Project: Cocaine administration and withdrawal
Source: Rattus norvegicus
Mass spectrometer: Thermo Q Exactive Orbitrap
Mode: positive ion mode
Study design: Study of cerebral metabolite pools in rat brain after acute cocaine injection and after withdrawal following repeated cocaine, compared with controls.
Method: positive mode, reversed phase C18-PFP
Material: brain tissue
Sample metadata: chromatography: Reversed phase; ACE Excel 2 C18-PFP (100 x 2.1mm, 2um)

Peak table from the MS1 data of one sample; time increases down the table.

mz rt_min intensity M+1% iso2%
839.7 1.12 6.3e4 - -
924.9 1.12 3.9e4 65 -
838.7 1.12 3.5e4 - -
327.9 1.13 6.4e4 - -
212.9 1.13 5.9e4 - -
320.6 1.13 3.2e4 27 -
924.2 1.13 3.1e4 - -
999.7 1.13 2.9e4 - -
656.4 1.13 1.0e5 35 9
990.2 1.13 8.7e4 - -
655.6 1.13 8.1e4 - -
107.2 1.13 6.5e4 - -
983.8 1.13 6.1e4 33 24
136.2 1.13 5.6e4 - -
824.1 1.13 4.3e4 - -
908.8 1.13 4.0e4 69 -
900.0 1.13 3.7e4 56 -
833.0 1.13 3.1e4 - -
488.9 1.14 8.2e4 30 -
301.7 1.14 6.1e4 20 -
907.8 1.14 3.9e4 - -
823.3 1.14 3.4e4 - -
981.2 1.14 3.1e4 - -
671.3 1.14 3.0e4 - -
914.8 1.14 2.9e4 - -
485.4 1.14 4.4e4 - -
288.8 1.14 3.1e4 - -
300.2 1.14 2.8e4 - -
261.1 1.15 7.0e4 - -
286.0 1.15 4.1e4 - -
250.1 1.16 8.6e4 22 -
258.2 1.16 7.8e4 26 -
215.1 1.16 3.8e4 - -
316.8 1.16 3.7e4 28 -
262.2 1.16 3.2e4 - -
454.1 1.16 2.9e4 - -
113.3 1.16 7.6e4 - -
167.1 1.16 5.4e4 - -
189.2 1.16 3.8e4 - -
247.2 1.16 2.9e4 - -
99.2 1.16 2.8e4 - -
228.1 1.16 2.7e4 - -
174.2 1.16 2.7e4 - -
96.4 1.17 3.6e4 - -
224.1 1.18 5.7e4 - -
88.2 1.18 4.6e4 - -
336.4 1.18 3.8e4 - -
175.1 1.18 2.6e4 - -
164.1 1.18 4.6e4 - -
105.1 1.18 4.4e4 - -
80.3 1.19 9.6e4 - -
252.1 1.21 3.0e4 - -
677.9 1.21 2.9e4 - -
286.3 1.21 4.6e4 - -
667.3 1.21 4.1e4 - -
594.1 1.21 3.2e4 - -
577.0 1.21 2.9e4 44 -
144.2 1.22 5.5e4 - -
675.2 1.23 1.0e5 57 -
648.6 1.23 7.3e4 - -
238.1 1.23 4.6e4 - -
684.4 1.23 3.3e4 - -
649.1 1.24 1.1e5 - -
828.2 1.24 9.8e4 - -
730.3 1.24 6.8e4 33 10
657.4 1.24 5.9e4 - -
824.5 1.24 3.2e4 - -
685.3 1.24 2.9e4 - -
247.2 1.24 2.9e4 - -
236.0 1.24 2.7e4 - -
258.2 1.25 9.6e4 - -
765.7 1.25 4.9e4 25 -
406.2 1.25 3.1e4 30 18
985.1 1.25 2.9e4 - -
897.3 1.25 2.9e4 - -
346.2 1.25 1.2e5 15 -
819.3 1.25 1.0e5 - -
810.9 1.25 9.1e4 61 9
846.8 1.25 4.7e4 - -
208.1 1.25 3.0e4 - -
918.4 1.26 1.1e5 26 24
972.9 1.26 5.7e4 69 15
324.1 1.26 5.4e4 - -
338.8 1.26 4.2e4 - -
846.4 1.26 3.4e4 - -
317.3 1.27 1.2e5 32 -
910.8 1.27 8.2e4 - -
95.8 1.27 7.3e4 - -
999.1 1.27 5.0e4 - -
360.2 1.27 4.4e4 - -
927.7 1.27 3.8e4 39 -
986.0 1.27 3.5e4 42 -
905.3 1.27 2.9e4 - -
478.3 1.28 7.2e4 26 8
977.1 1.28 5.9e4 - -
892.1 1.28 5.2e4 27 -
983.8 1.28 4.4e4 - -
896.1 1.28 3.6e4 - -
95.3 1.28 3.3e4 - -
999.7 1.28 3.1e4 - -
